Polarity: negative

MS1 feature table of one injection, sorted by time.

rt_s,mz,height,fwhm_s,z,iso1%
1066,927.701,5.0e1,5,-,-
1066,926.679,3.9e1,3,-,-
1066,919.674,3.9e1,4,-,-
1066,801.574,2.9e1,6,-,-
1066,164.835,2.6e1,7,-,-
1066,1098.798,2.5e1,3,-,-
1066,1094.774,2.1e1,2,-,-
1066,1170.833,1.9e1,5,-,-
1066,234.819,5.9e1,2,-,-
1066,199.849,5.8e1,5,-,-
1066,172.832,2.8e1,11,-,-
1067,900.654,4.7e1,5,-,-
1067,223.798,4.3e1,4,-,-
1068,485.283,4.6e1,7,-,-
1069,199.853,5.4e1,4,-,-
1074,176.832,4.6e1,3,-,-
1074,130.875,2.4e1,5,-,-
1074,431.662,1.9e1,4,-,-
1074,349.698,1.3e1,4,-,-
1074,390.707,1.6e1,5,-,-
1075,509.615,1.9e1,5,-,-
1076,242.799,3.0e1,5,-,-
1076,165.836,1.9e1,5,-,-
1076,142.943,1.4e1,4,-,-
1076,957.337,9.2e0,4,-,-
1076,135.902,3.8e1,4,-,-
1077,207.833,5.7e1,6,-,-
1077,136.906,5.3e1,3,-,-
1077,176.828,2.6e1,4,-,-
1077,496.718,1.8e1,5,-,-
1077,114.943,1.1e1,5,-,-
1077,297.830,5.2e1,4,-,-
1077,180.857,4.4e1,5,-,-
1077,138.868,4.0e1,9,-,-
1077,252.827,3.5e1,5,-,-
1077,459.732,2.5e1,3,-,-
1077,123.902,1.8e1,4,-,-
1078,324.772,4.2e1,7,-,-
1078,453.789,3.9e1,4,-,-
1078,140.868,2.2e1,7,-,-
1078,255.831,2.2e1,5,-,-
1078,117.929,1.9e1,5,-,-
1078,188.892,1.8e1,6,-,-
1078,297.825,5.7e1,5,-,-
1078,435.716,2.8e1,11,-,-
1078,410.756,2.0e1,4,-,-
1078,182.850,1.8e1,6,-,-
1078,290.796,1.3e1,4,-,-
1079,173.869,6.0e1,6,-,-
1079,134.873,5.5e1,9,-,-
1079,533.704,2.5e1,3,-,-
1079,480.700,2.0e1,5,-,-
1079,667.584,1.9e1,6,-,-
1079,219.862,1.8e1,4,-,-
1079,209.826,1.7e1,7,-,-
1079,907.446,1.4e1,4,-,-
1079,519.677,1.4e1,5,-,-
1079,146.891,1.2e1,7,-,-
1079,398.737,2.5e1,5,-,-
1079,129.875,2.4e1,3,-,-
1079,118.939,1.1e1,7,-,-
1080,352.847,3.4e1,4,-,-
1080,420.786,3.0e1,5,-,-
1080,831.501,2.0e1,5,-,-
1080,794.516,2.0e1,11,-,-
1080,535.690,1.9e1,4,-,-
1080,541.700,4.0e1,5,-,-
1080,716.629,2.9e1,12,-,-
1080,661.612,2.6e1,3,-,-
1080,254.833,2.3e1,5,-,-
1080,722.583,1.9e1,4,-,-
1080,718.604,1.7e1,5,-,-
1080,526.678,1.3e1,5,-,-
1081,570.698,5.4e1,12,-,-
1081,453.779,4.3e1,10,-,-
1081,771.565,1.6e1,4,-,-
1081,731.597,1.0e1,3,-,-
1081,278.849,1.0e1,6,-,-
1081,334.795,3.7e1,10,-,-
1081,568.695,2.7e1,11,-,-
1081,129.882,2.0e1,8,-,-
1081,508.735,1.6e1,6,-,-
1081,191.927,9.1e0,5,-,-
1082,525.701,4.5e1,5,-,-
1082,365.782,1.7e1,4,-,-
1082,704.609,1.4e1,5,-,-
1082,480.719,2.5e1,8,-,-
1082,554.710,1.8e1,2,-,-
1082,578.699,1.7e1,5,-,-
1082,331.794,1.6e1,5,-,-
1082,391.765,1.2e1,3,-,-
1083,218.865,5.9e1,11,-,-
1083,103.918,2.7e1,12,-,-
1083,207.832,3.4e1,6,-,-
1083,420.790,3.0e1,2,-,-
1083,336.854,2.5e1,7,-,-
1083,486.683,1.9e1,3,-,-
1083,556.687,1.8e1,7,-,-
1083,778.515,1.5e1,4,-,-
1083,663.596,1.5e1,4,-,-
1083,279.768,7.1e0,4,-,-
1084,352.854,3.4e1,7,-,-
1084,424.778,3.4e1,6,-,-
1084,197.895,7.1e0,6,-,-
1084,174.876,4.6e1,16,-,-
1084,651.618,8.1e0,4,-,-
1084,165.841,7.1e0,4,-,-
1085,145.930,4.1e1,18,-,-
1085,101.939,1.7e1,5,-,-
1085,209.833,1.6e1,5,-,-
1085,299.820,1.5e1,5,-,-
1085,250.839,1.4e1,4,-,-
1086,262.852,5.1e1,6,-,-
1086,560.679,2.1e1,6,-,-
1086,605.642,2.1e1,6,-,-
1086,650.644,1.7e1,3,-,-
1086,603.648,1.2e1,4,-,-
1086,525.713,2.7e1,4,-,-
1086,116.924,1.9e1,7,-,-
1086,100.928,1.6e1,4,-,-
1086,517.678,1.5e1,5,-,-
1086,771.528,1.0e1,3,-,-
1086,749.512,8.1e0,4,-,-
1087,218.870,4.4e1,10,-,-
1087,219.868,1.3e1,5,-,-
1087,100.952,9.4e0,5,-,-
1087,451.700,7.1e0,4,-,-
1087,740.571,5.1e0,3,-,-
1087,132.867,1.3e1,10,-,-
1087,127.869,7.4e0,6,-,-
1088,297.828,2.2e1,5,-,-
1088,683.646,1.4e1,4,-,-
1088,134.987,6.1e0,9,-,-
1088,103.919,2.1e1,11,-,-
1089,459.741,2.1e1,4,-,-
1089,658.638,1.0e1,4,-,-
1089,346.790,8.1e0,4,-,-
1090,578.722,7.1e0,3,-,-
1090,611.663,1.3e1,5,-,-
1090,603.666,7.1e0,5,-,-
1090,443.765,6.1e0,4,-,-
1091,379.780,1.9e1,3,-,-
1091,369.759,8.1e0,5,-,-
1091,422.788,8.1e0,3,-,-
1091,775.557,5.1e0,4,-,-
1092,171.874,1.1e1,4,-,-
1092,132.871,9.2e0,3,-,-
1092,570.709,3.1e1,5,-,-
1092,134.863,1.2e1,3,-,-
1092,769.551,5.1e0,5,-,-
1093,391.784,7.1e0,5,-,-
1093,152.894,3.3e1,7,-,-
1093,425.778,8.1e0,4,-,-
1094,687.633,8.1e0,4,-,-
1094,387.801,8.1e0,6,-,-
1094,421.791,1.2e1,4,-,-
1094,145.875,8.1e0,5,-,-
1095,173.869,4.0e1,22,-,-
1095,117.934,7.1e0,8,-,-
1095,136.867,7.1e0,5,-,-
1095,652.620,6.1e0,4,-,-
1096,152.898,2.3e1,4,-,-
1096,157.930,5.1e0,4,-,-
1096,145.931,2.7e1,3,-,-
1096,350.844,7.1e0,3,-,-
1097,408.791,1.4e1,6,-,-
1097,496.692,1.2e1,5,-,-
1097,192.891,6.1e0,4,-,-
1097,494.705,5.1e0,4,-,-
1097,186.876,1.2e1,3,-,-
1097,420.794,1.1e1,3,-,-
1097,134.865,9.1e0,4,-,-
1098,180.900,1.2e1,5,-,-
1098,206.976,8.1e0,4,-,-
1099,263.865,4.2e1,6,1,14
1099,298.830,6.9e0,5,-,-
1099,263.870,3.7e1,6,-,-
1099,570.712,1.7e1,3,-,-
1099,101.938,7.5e0,4,-,-
1099,459.762,6.1e0,3,-,-
1099,100.954,6.0e0,6,-,-
1099,138.909,5.1e0,4,-,-
1100,262.861,2.4e1,3,-,-
1100,250.842,8.1e0,5,-,-
1100,171.880,8.1e0,4,-,-
1100,190.926,4.8e1,7,-,-
1100,152.895,1.9e1,5,-,-
1100,182.902,6.1e0,4,-,-
1101,183.014,2.0e1,13,-,-
1102,137.008,5.1e1,44,-,-
1102,218.866,2.2e1,2,-,-
1102,319.799,6.1e0,3,-,-
1102,615.719,5.1e0,4,-,-
1103,114.941,6.1e0,4,-,-
1103,353.782,5.3e0,5,-,-
1103,105.931,6.1e0,5,-,-
1103,117.937,5.4e0,7,-,-
1104,190.929,4.6e1,6,-,-
1104,638.646,6.2e0,4,-,-
1104,217.863,3.1e1,4,-,-
1104,150.917,1.2e1,5,-,-
1104,128.922,6.8e0,5,-,-
1105,116.928,1.3e1,11,-,-
1105,334.778,9.7e0,5,-,-
1105,307.851,2.5e1,3,-,-
1105,145.929,1.6e1,12,-,-
1106,115.922,7.1e0,3,-,-
1106,658.630,6.1e0,5,-,-
1106,344.846,5.1e0,4,-,-
1106,105.935,7.9e0,4,-,-
1106,578.680,4.9e0,4,-,-
1107,151.920,7.1e0,3,-,-
1107,126.880,5.1e0,4,-,-
1108,218.869,1.9e1,12,-,-
1108,493.698,7.1e0,5,-,-
1108,152.897,2.0e1,8,-,-
1108,116.925,1.8e1,7,-,-
1109,178.977,7.1e0,4,-,-
1110,162.891,1.1e1,2,-,-
1110,103.916,1.1e1,5,-,-
1110,132.863,7.1e0,6,-,-
1110,570.700,8.1e0,5,-,-
1111,175.850,8.1e0,4,-,-
1111,101.939,8.1e0,4,-,-
1111,145.935,1.7e1,4,-,-
1112,217.861,2.4e1,5,-,-
1112,687.632,5.4e0,5,-,-
1112,352.849,9.1e0,2,-,-
1112,162.985,8.1e0,5,-,-
1113,152.893,1.5e1,3,-,-
1113,206.920,1.1e1,6,-,-
1114,335.785,7.1e0,5,-,-
1115,117.934,6.5e0,4,-,-
1115,152.896,2.0e1,7,-,-
1115,183.014,1.8e1,11,-,-
1115,145.933,9.1e0,5,-,-
1115,101.948,5.1e0,4,-,-
1116,164.889,5.1e0,3,-,-
1116,103.920,1.4e1,5,-,-
1117,457.759,4.2e0,2,-,-
1117,217.855,1.8e1,7,-,-
1117,118.990,7.1e0,6,-,-
1117,129.933,6.1e0,3,-,-
1118,190.929,2.2e1,5,-,-
1118,461.774,5.1e0,3,-,-
1119,160.893,1.0e1,6,-,-
1119,134.986,9.1e0,5,-,-
1119,162.935,6.1e0,5,-,-
1120,611.136,6.1e0,3,-,-
1120,129.885,6.1e0,5,-,-
1120,160.889,8.1e0,6,-,-
1120,100.932,6.1e0,4,-,-
1120,117.938,5.1e0,4,-,-
1122,137.008,5.4e1,23,-,-
1122,152.894,1.5e1,9,-,-
1122,101.935,7.1e0,8,-,-
1123,162.887,1.3e1,4,-,-
1123,118.994,7.1e0,3,-,-
1123,174.873,1.8e1,5,-,-
1124,178.982,5.1e0,3,-,-
1124,190.927,2.4e1,5,-,-
1124,206.971,1.3e1,6,-,-
1125,103.918,1.2e1,7,-,-
1125,134.989,1.0e1,4,-,-
1125,180.897,7.1e0,6,-,-
1125,307.854,1.3e1,4,-,-
1128,174.878,9.1e0,6,-,-
1128,159.889,8.1e0,3,-,-
1129,160.889,8.1e0,5,-,-
1129,132.871,6.6e0,5,-,-
1130,115.916,6.1e0,3,-,-
1130,105.938,5.1e0,4,-,-
1131,183.010,2.4e1,9,-,-
1131,270.868,5.1e0,3,-,-
1131,134.987,8.1e0,6,-,-
1131,178.964,5.1e0,6,-,-
1133,118.989,7.1e0,2,-,-
1133,159.897,6.1e0,6,-,-
1133,190.924,2.6e1,3,-,-
1133,146.938,2.3e1,9,-,-
1133,156.891,8.1e0,2,-,-
1133,115.920,5.1e0,5,-,-
1134,162.893,1.3e1,7,-,-
1135,217.858,1.6e1,11,-,-
1135,102.948,3.4e1,15,-,-
1137,101.939,5.6e0,8,-,-
1138,160.897,1.0e1,5,-,-
1139,541.709,5.1e0,4,-,-
1140,171.871,6.1e0,5,-,-
1140,206.973,1.4e1,13,-,-
1140,117.928,1.0e1,4,-,-
1141,146.938,2.1e1,8,-,-
1142,102.948,4.0e1,15,1,10
1143,173.872,2.0e1,11,-,-
1143,132.876,6.4e0,3,-,-
1145,164.900,7.1e0,6,-,-
1146,144.900,6.1e0,5,-,-
1146,137.008,5.4e1,15,-,-
1146,100.931,4.8e0,3,-,-
1148,156.892,8.1e0,6,-,-
1148,263.858,1.1e1,4,-,-
1148,180.896,7.5e0,7,-,-
1148,334.769,5.1e0,3,-,-
1149,152.899,1.0e1,5,-,-
1149,158.897,5.1e0,3,-,-
1150,183.014,1.7e1,5,-,-
1150,118.992,9.1e0,5,-,-
1151,262.858,1.6e1,5,-,-
1151,174.871,1.2e1,4,-,-
1153,117.926,1.0e1,3,-,-
1153,161.893,5.1e0,5,-,-
1155,103.919,1.4e1,11,-,-
1157,190.921,1.6e1,4,-,-
1157,160.893,1.3e1,5,-,-
1157,350.841,5.1e0,2,-,-
1158,146.937,1.7e1,5,-,-
1158,206.968,1.0e1,7,-,-
1158,144.897,6.1e0,7,-,-
1159,134.986,1.3e1,5,-,-
1159,118.992,8.1e0,5,-,-
1160,162.983,1.5e1,3,-,-
1160,115.920,5.1e0,5,-,-
1160,183.017,1.5e1,8,-,-
1160,173.873,1.4e1,3,-,-
1160,162.894,9.1e0,3,-,-
1160,165.897,4.1e0,3,-,-
1162,174.878,6.5e0,5,-,-
1162,156.899,1.1e1,6,-,-
1162,105.930,4.1e0,3,-,-
1164,146.940,2.3e1,8,-,-
1164,160.891,1.3e1,4,-,-
1164,134.989,8.1e0,5,-,-
1164,159.896,6.1e0,4,-,-
1165,129.887,5.1e0,6,-,-
1165,173.871,1.7e1,5,-,-
1166,162.891,1.2e1,5,-,-
